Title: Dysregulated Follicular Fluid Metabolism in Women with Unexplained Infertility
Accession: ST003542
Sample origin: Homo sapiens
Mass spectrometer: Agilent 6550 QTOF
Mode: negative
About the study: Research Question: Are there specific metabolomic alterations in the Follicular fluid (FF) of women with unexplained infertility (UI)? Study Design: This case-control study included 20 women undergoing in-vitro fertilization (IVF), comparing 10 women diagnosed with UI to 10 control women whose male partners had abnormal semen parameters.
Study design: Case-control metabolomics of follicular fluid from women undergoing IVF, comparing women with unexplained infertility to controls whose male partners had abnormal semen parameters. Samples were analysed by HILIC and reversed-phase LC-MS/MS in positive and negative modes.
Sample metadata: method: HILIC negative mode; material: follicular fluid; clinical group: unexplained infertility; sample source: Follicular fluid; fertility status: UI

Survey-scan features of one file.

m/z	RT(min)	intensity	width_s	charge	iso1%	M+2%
308.992	13.75	8.3e2	19	-	-	-
332.916	13.75	7.5e2	23	-	-	-
114.021	13.75	7.2e2	18	-	-	-
271.000	13.75	6.9e2	18	-	-	-
460.972	13.75	5.2e2	14	-	-	-
211.998	13.84	1.1e3	16	-	-	-
330.919	13.84	9.8e2	30	-	-	-
338.894	13.84	8.8e2	13	-	-	-
128.036	13.84	7.3e2	14	-	-	-
311.911	13.85	6.5e2	5	-	-	-
313.908	13.85	6.4e2	19	-	-	-
558.333	13.87	7.5e2	32	-	-	-
351.008	13.87	7.3e2	8	-	-	-
302.931	13.94	5.2e2	19	-	-	-
127.001	13.96	5.9e2	11	-	-	-
178.993	14.01	3.7e2	7	-	-	-
254.989	14.01	3.4e2	7	-	-	-
199.001	14.01	3.3e2	5	-	-	-
186.975	14.04	4.9e2	15	-	-	-
116.925	14.06	5.7e2	8	-	-	-
272.938	14.06	4.9e2	22	-	-	-
182.987	14.07	3.8e2	7	-	-	-
254.984	14.09	5.0e2	13	-	-	-
302.928	14.12	6.7e2	22	-	-	-
249.035	14.12	3.9e2	6	-	-	-
214.996	14.14	5.9e2	13	-	-	-
212.968	14.19	5.5e2	12	-	-	-
278.929	14.19	2.7e2	5	-	-	-
132.899	14.22	3.6e2	6	-	-	-
155.946	14.24	5.7e2	15	-	-	-
339.202	14.24	5.3e2	30	-	-	-
202.995	14.24	3.1e2	9	-	-	-
182.989	14.27	4.4e2	9	-	-	-
249.037	14.29	6.9e2	15	-	-	-
235.918	14.29	4.6e2	12	-	-	-
163.003	14.31	4.8e2	11	-	-	-
230.987	14.31	3.3e2	8	-	-	-
318.984	14.32	4.4e2	16	-	-	-
199.954	14.34	6.0e2	37	-	-	-
158.938	14.34	2.6e2	8	-	-	-
447.058	14.36	3.0e2	8	-	-	-
249.040	14.39	6.5e2	16	-	-	-
232.988	14.39	5.4e2	16	-	-	-
300.992	14.39	5.1e2	33	-	-	-
123.010	14.39	3.1e2	6	-	-	-
194.045	14.41	1.2e3	49	-	-	-
214.914	14.41	5.5e2	6	-	-	-
186.975	14.41	5.0e2	7	-	-	-
270.899	14.41	3.7e2	10	-	-	-
134.061	14.42	4.0e2	18	-	-	-
166.834	14.42	4.0e2	13	-	-	-
325.013	14.44	3.7e2	12	-	-	-
316.986	14.46	4.1e2	21	-	-	-
180.992	14.46	3.3e2	7	-	-	-
210.975	14.47	4.0e2	11	-	-	-
158.847	14.47	3.0e2	13	-	-	-
212.002	14.49	6.1e2	11	-	-	-
100.004	14.49	4.7e2	40	-	-	-
168.836	14.49	3.7e2	10	-	-	-
413.201	14.51	5.9e2	51	-	-	-
332.916	14.52	5.0e2	16	-	-	-
266.989	14.52	4.0e2	15	-	-	-
130.889	14.54	4.9e2	10	-	-	-
338.892	14.54	4.6e2	16	-	-	-
153.018	14.54	4.4e2	6	-	-	-
294.985	14.54	2.9e2	6	-	-	-
236.918	14.56	1.2e3	29	-	-	-
336.899	14.56	1.0e3	26	-	-	-
268.902	14.56	4.7e2	16	-	-	-
172.830	14.56	4.6e2	8	-	-	-
294.886	14.56	3.5e2	17	-	-	-
330.916	14.57	7.5e2	8	-	-	-
215.005	14.57	7.5e2	6	-	-	-
244.984	14.57	4.0e2	5	-	-	-
118.030	14.57	3.9e2	22	-	-	-
288.910	14.59	5.4e2	9	-	-	-
158.952	14.59	5.2e2	14	-	-	-
278.928	14.59	4.7e2	10	-	-	-
298.157	14.59	2.4e2	11	-	-	-
216.910	14.61	3.9e2	8	-	-	-
133.014	14.64	4.3e2	20	-	-	-
171.007	14.66	9.1e2	18	-	-	-
153.021	14.66	5.4e2	6	-	-	-
351.085	14.66	5.1e2	13	-	-	-
200.997	14.66	4.7e2	22	-	-	-
188.965	14.66	4.7e2	21	-	-	-
332.997	14.66	4.4e2	9	-	-	-
142.974	14.66	3.3e2	37	-	-	-
128.998	14.66	3.2e2	6	-	-	-
175.950	14.67	5.8e2	37	-	-	-
274.883	14.67	4.4e2	21	-	-	-
243.032	14.69	4.0e2	18	-	-	-
280.998	14.69	3.3e2	11	-	-	-
350.987	14.69	3.2e2	5	-	-	-
223.040	14.71	4.2e2	17	-	-	-
176.949	14.72	1.2e3	7	-	-	-
318.890	14.74	4.7e2	15	-	-	-
243.033	14.76	6.8e2	23	-	-	-
272.938	14.76	6.6e2	10	-	-	-
235.920	14.76	6.3e2	28	-	-	-
311.912	14.76	4.9e2	16	-	-	-
219.843	14.76	4.0e2	10	-	-	-
146.988	14.77	6.0e2	11	-	-	-
212.929	14.77	5.6e2	12	-	-	-
163.024	14.77	5.4e2	27	-	-	-
178.994	14.77	4.8e2	14	-	-	-
123.008	14.77	4.6e2	9	-	-	-
158.847	14.77	4.2e2	12	-	-	-
130.051	14.77	4.1e2	7	-	-	-
222.986	14.77	3.8e2	10	-	-	-
176.946	14.79	9.2e2	31	-	-	-
215.007	14.79	6.9e2	9	-	-	-
125.021	14.79	5.8e2	11	-	-	-
199.802	14.79	5.5e2	7	-	-	-
268.903	14.79	5.0e2	8	-	-	-
254.990	14.79	4.6e2	9	-	-	-
229.053	14.79	3.5e2	6	-	-	-
356.998	14.81	5.7e2	14	-	-	-
288.906	14.81	4.8e2	9	-	-	-
113.024	14.81	3.8e2	11	-	-	-
166.835	14.81	3.3e2	9	-	-	-
146.025	14.81	3.3e2	6	-	-	-
331.919	14.82	3.8e2	9	-	-	-
215.057	14.84	7.2e2	12	-	-	-
233.005	14.84	4.3e2	14	-	-	-
168.965	14.84	3.7e2	6	-	-	-
212.998	14.86	4.1e2	12	-	-	-
264.991	14.86	4.0e2	10	-	-	-
282.981	14.87	5.4e2	13	-	-	-
268.900	14.87	4.4e2	9	-	-	-
197.001	14.87	3.2e2	15	-	-	-
291.009	14.87	2.7e2	8	-	-	-
132.994	14.89	4.7e2	26	-	-	-
220.986	14.91	7.2e2	19	-	-	-
127.040	14.91	7.2e2	19	-	-	-
168.992	14.91	5.9e2	11	-	-	-
268.988	14.91	5.0e2	6	-	-	-
440.872	14.91	4.3e2	18	-	-	-
212.021	14.91	3.4e2	9	-	-	-
232.984	14.92	8.3e2	10	-	-	-
128.036	14.92	4.4e2	8	-	-	-
250.995	14.92	3.9e2	6	-	-	-
152.996	14.92	3.8e2	6	-	-	-
316.984	14.92	3.6e2	9	-	-	-
401.004	14.94	4.2e2	15	-	-	-
252.925	14.94	3.6e2	6	-	-	-
188.967	14.96	4.7e2	10	-	-	-
351.085	14.96	4.5e2	27	-	-	-
356.987	14.96	4.4e2	10	-	-	-
194.982	14.96	4.1e2	7	-	-	-
386.994	14.96	3.4e2	10	-	-	-
381.139	14.97	4.1e2	17	-	-	-
170.833	14.97	3.8e2	13	-	-	-
112.987	14.97	3.1e2	12	-	-	-
212.970	15.01	8.4e2	13	-	-	-
509.277	15.01	6.0e2	52	-	-	-
280.988	15.01	3.6e2	9	-	-	-
166.834	15.01	3.2e2	8	-	-	-
314.900	15.02	1.0e3	9	1	29	-
209.935	15.02	3.2e2	13	-	-	-
210.974	15.04	5.7e2	32	-	-	-
268.985	15.04	5.2e2	4	-	-	-
266.996	15.06	4.8e2	8	-	-	-
140.976	15.06	4.0e2	14	-	-	-
177.018	15.06	3.7e2	8	-	-	-
212.929	15.09	5.3e2	15	-	-	-
290.909	15.09	3.1e2	6	-	-	-
401.007	15.11	5.0e2	13	-	-	-
132.900	15.11	4.8e2	49	-	-	-
274.881	15.11	4.8e2	19	-	-	-
276.992	15.11	4.0e2	10	-	-	-
367.001	15.11	3.0e2	9	-	-	-
103.003	15.12	5.6e2	58	-	-	-
300.992	15.12	4.9e2	22	-	-	-
310.903	15.12	3.8e2	6	-	-	-
118.029	15.14	4.3e2	26	-	-	-
204.988	15.14	3.8e2	13	-	-	-
512.295	15.14	3.4e2	13	-	-	-
124.015	15.17	6.2e2	32	-	-	-
182.987	15.17	4.8e2	21	-	-	-
275.936	15.17	3.9e2	20	-	-	-
113.024	15.17	2.9e2	12	-	-	-
353.051	15.19	6.6e2	5	-	-	-
252.941	15.19	6.4e2	12	-	-	-
268.898	15.19	6.3e2	10	-	-	-
146.985	15.19	4.7e2	10	-	-	-
318.056	15.19	4.5e2	13	-	-	-
370.869	15.19	4.4e2	9	-	-	-
246.942	15.19	3.9e2	5	-	-	-
145.012	15.19	3.1e2	6	-	-	-
235.920	15.21	1.1e3	25	-	-	-
168.995	15.21	7.2e2	12	-	-	-
298.997	15.21	4.7e2	8	-	-	-
238.917	15.21	4.4e2	8	-	-	-
180.990	15.21	4.3e2	13	-	-	-
100.926	15.21	3.5e2	10	-	-	-
236.979	15.22	7.8e2	12	-	-	-
178.993	15.22	4.1e2	15	-	-	-
128.011	15.22	4.1e2	4	-	-	-
127.004	15.22	3.3e2	18	-	-	-
511.291	15.24	1.0e3	42	-	-	-
186.974	15.24	7.4e2	44	-	-	-
219.846	15.24	6.1e2	21	-	-	-
302.929	15.24	5.6e2	43	-	-	-
440.874	15.24	4.6e2	65	-	-	-
158.988	15.24	4.3e2	8	-	-	-
137.892	15.24	3.1e2	6	-	-	-
170.988	15.26	8.2e2	12	-	-	-
216.910	15.26	5.8e2	12	-	-	-
233.004	15.26	5.2e2	13	-	-	-
277.929	15.26	3.9e2	7	-	-	-
212.970	15.27	5.9e2	9	-	-	-
170.832	15.27	4.7e2	18	-	-	-
310.898	15.27	3.5e2	10	-	-	-
311.912	15.29	6.9e2	24	-	-	-
252.992	15.29	3.5e2	8	-	-	-
128.035	15.31	6.5e2	25	-	-	-
353.047	15.31	5.3e2	7	-	-	-
200.999	15.32	6.6e2	17	-	-	-
125.024	15.32	5.8e2	13	-	-	-
168.964	15.32	5.5e2	25	-	-	-
178.052	15.32	2.9e2	6	-	-	-
216.992	15.34	7.2e2	11	-	-	-
158.946	15.34	6.7e2	9	-	-	-
127.040	15.34	3.8e2	9	-	-	-
204.987	15.36	5.9e2	23	-	-	-
280.990	15.36	4.8e2	8	-	-	-
252.927	15.37	6.0e2	11	-	-	-
308.103	15.37	4.5e2	9	-	-	-
346.997	15.37	3.4e2	10	-	-	-
215.056	15.39	7.5e2	32	-	-	-
169.012	15.41	5.9e2	6	-	-	-
353.050	15.41	5.2e2	17	-	-	-
220.982	15.41	5.1e2	14	-	-	-
327.006	15.41	4.5e2	5	-	-	-
343.993	15.41	4.5e2	41	-	-	-
171.007	15.42	7.6e2	22	-	-	-
167.019	15.42	5.1e2	12	-	-	-
123.009	15.42	4.9e2	50	-	-	-
286.996	15.42	4.2e2	17	-	-	-
240.989	15.42	4.2e2	33	-	-	-
155.866	15.42	3.8e2	13	-	-	-
113.023	15.44	4.8e2	5	-	-	-
121.029	15.44	4.3e2	15	-	-	-
318.057	15.44	3.9e2	15	-	-	-
272.936	15.46	1.1e3	60	-	-	-
348.877	15.46	3.8e2	7	-	-	-
236.982	15.47	9.5e2	10	-	-	-
250.995	15.47	7.1e2	32	-	-	-
335.904	15.47	6.8e2	11	-	-	-
152.996	15.47	5.6e2	18	-	-	-
175.949	15.49	9.7e2	35	-	-	-
212.998	15.49	4.9e2	14	-	-	-
268.987	15.53	8.3e2	17	-	-	-
246.938	15.53	6.7e2	6	-	-	-
415.216	15.53	4.8e2	27	-	-	-
395.076	15.53	3.1e2	18	-	-	-
341.000	15.53	2.8e2	6	-	-	-
293.892	15.55	7.6e2	5	-	-	-
319.004	15.55	5.1e2	18	-	-	-
286.991	15.55	5.0e2	12	-	-	-
159.029	15.55	4.4e2	21	-	-	-
176.044	15.55	3.7e2	21	-	-	-
380.906	15.56	7.4e2	79	-	-	-
329.924	15.56	5.4e2	20	-	-	-
351.087	15.56	4.9e2	15	-	-	-
200.996	15.58	5.3e2	15	-	-	-
166.995	15.58	4.4e2	17	-	-	-
154.995	15.58	4.1e2	6	-	-	-
127.003	15.58	3.8e2	11	-	-	-
397.867	15.58	3.1e2	8	-	-	-
114.020	15.60	3.2e2	6	-	-	-
153.019	15.63	6.9e2	45	-	-	-
177.020	15.63	6.1e2	13	-	-	-
128.012	15.63	5.6e2	46	-	-	-
127.041	15.63	5.0e2	13	-	-	-
222.997	15.63	4.3e2	15	-	-	-
342.994	15.63	3.3e2	12	-	-	-
216.908	15.67	9.4e2	20	-	-	-
313.907	15.69	9.0e2	69	-	-	-
252.926	15.69	8.2e2	23	-	-	-
308.997	15.69	5.6e2	33	-	-	-
259.024	15.69	4.9e2	30	-	-	-
168.992	15.73	9.4e2	55	-	-	-
313.166	15.73	4.5e2	24	-	-	-
166.993	15.73	4.4e2	10	-	-	-
315.902	15.73	4.3e2	21	-	-	-
115.039	15.73	4.1e2	12	-	-	-
249.975	15.73	3.9e2	19	-	-	-
300.997	15.76	5.6e2	17	-	-	-
298.999	15.76	5.4e2	24	-	-	-
128.997	15.76	4.7e2	67	-	-	-
643.243	15.76	4.0e2	47	-	-	-
278.929	15.80	1.0e3	69	-	-	-
302.931	15.80	5.3e2	29	-	-	-
159.032	15.84	5.1e2	14	-	-	-
276.994	15.84	4.9e2	20	-	-	-
231.992	15.84	3.6e2	17	-	-	-
460.970	15.84	3.3e2	17	-	-	-
238.920	15.86	7.5e2	31	-	-	-
132.994	15.86	6.0e2	38	-	-	-
230.989	15.86	5.7e2	31	-	-	-
331.920	15.86	5.4e2	80	-	-	-
329.923	15.86	4.4e2	23	-	-	-
211.978	15.86	4.4e2	9	-	-	-
190.015	15.86	3.6e2	47	-	-	-
335.902	15.87	8.0e2	60	-	-	-
194.982	15.87	6.2e2	52	-	-	-
100.926	15.87	5.0e2	19	-	-	-
353.047	15.87	2.9e2	12	-	-	-
128.035	15.91	5.9e2	25	-	-	-
311.912	15.95	8.5e2	20	-	-	-
332.995	15.95	6.2e2	9	-	-	-
220.002	15.95	4.1e2	21	-	-	-
254.942	15.95	3.7e2	25	-	-	-
397.867	15.95	3.7e2	15	-	-	-
339.200	16.01	8.7e2	58	-	-	-
332.916	16.01	8.1e2	37	-	-	-
280.993	16.01	6.5e2	11	-	-	-
278.996	16.01	5.0e2	19	-	-	-
182.989	16.01	4.6e2	46	-	-	-
261.918	16.01	4.5e2	47	-	-	-
296.886	16.04	9.9e2	24	-	-	-
167.021	16.04	8.5e2	45	-	-	-
125.024	16.04	8.5e2	37	-	-	-
129.018	16.04	7.9e2	61	-	-	-
276.881	16.04	7.7e2	55	-	-	-
264.990	16.04	7.2e2	18	-	-	-
147.029	16.04	6.7e2	70	-	-	-
249.977	16.04	5.5e2	37	-	-	-
241.012	16.04	4.9e2	19	-	-	-
447.058	16.04	4.3e2	56	-	-	-
268.989	16.06	1.2e3	19	-	-	-
220.989	16.06	9.0e2	18	-	-	-
396.865	16.06	8.7e2	62	-	-	-
297.001	16.06	7.8e2	22	-	-	-
142.974	16.06	7.0e2	55	-	-	-
224.999	16.06	6.9e2	29	-	-	-
236.989	16.06	6.2e2	19	-	-	-
154.998	16.06	6.0e2	14	-	-	-
109.029	16.06	4.7e2	21	-	-	-
277.011	16.06	4.4e2	11	-	-	-
115.002	16.06	3.9e2	33	-	-	-
180.989	16.08	8.6e2	54	-	-	-
262.996	16.08	7.5e2	25	-	-	-
528.090	16.08	6.3e2	22	-	-	-
150.030	16.08	4.8e2	21	-	-	-
170.988	16.12	1.1e3	71	-	-	-
168.964	16.12	1.0e3	42	-	-	-
254.987	16.12	9.7e2	23	-	-	-
397.206	16.12	9.0e2	51	1	35	-
114.021	16.12	8.0e2	24	-	-	-
332.913	16.12	7.3e2	13	-	-	-
137.024	16.12	6.6e2	18	-	-	-
252.928	16.12	6.0e2	14	-	-	-
401.042	16.12	4.7e2	17	-	-	-
308.098	16.12	3.9e2	33	-	-	-
165.019	16.12	3.9e2	16	-	-	-
149.009	16.12	3.4e2	21	-	-	-
163.004	16.18	1.1e3	58	-	-	-
292.989	16.18	9.3e2	16	-	-	-
312.998	16.18	8.1e2	17	-	-	-
253.023	16.18	7.3e2	21	-	-	-
136.936	16.18	7.3e2	44	-	-	-
334.998	16.18	7.0e2	24	-	-	-
316.898	16.18	6.3e2	24	-	-	-
181.011	16.18	6.0e2	17	-	-	-
212.003	16.18	5.0e2	64	-	-	-
219.051	16.18	4.6e2	19	-	-	-
236.994	16.22	1.2e3	17	-	-	-
177.018	16.22	1.1e3	33	-	-	-
176.012	16.22	1.0e3	74	-	-	-
312.168	16.22	1.0e3	12	-	-	-
372.863	16.22	9.1e2	39	-	-	-
326.188	16.22	9.0e2	32	-	-	-
352.859	16.22	6.7e2	43	-	-	-
279.998	16.22	6.5e2	11	-	-	-
398.863	16.22	5.6e2	59	-	-	-
399.006	16.22	5.6e2	36	-	-	-
381.176	16.22	5.6e2	14	-	-	-
315.905	16.22	5.4e2	46	-	-	-
377.004	16.22	5.0e2	37	-	-	-
391.286	16.22	4.6e2	30	-	-	-
445.334	16.22	4.2e2	18	-	-	-
135.971	16.22	3.3e2	14	-	-	-
338.894	16.23	1.3e3	76	-	-	-
325.019	16.23	1.3e3	40	-	-	-
210.975	16.23	1.2e3	46	-	-	-
364.890	16.23	1.2e3	46	-	-	-
118.030	16.23	1.0e3	29	-	-	-
212.970	16.23	9.7e2	41	-	-	-
327.011	16.23	9.4e2	16	-	-	-
297.029	16.23	8.7e2	36	-	-	-
255.233	16.23	8.6e2	111	-	-	-
118.980	16.23	8.3e2	54	-	-	-
343.992	16.23	8.0e2	17	-	-	-
321.002	16.23	7.6e2	11	-	-	-
379.001	16.23	6.4e2	21	-	-	-
145.013	16.23	6.1e2	68	-	-	-
157.942	16.23	5.9e2	66	-	-	-
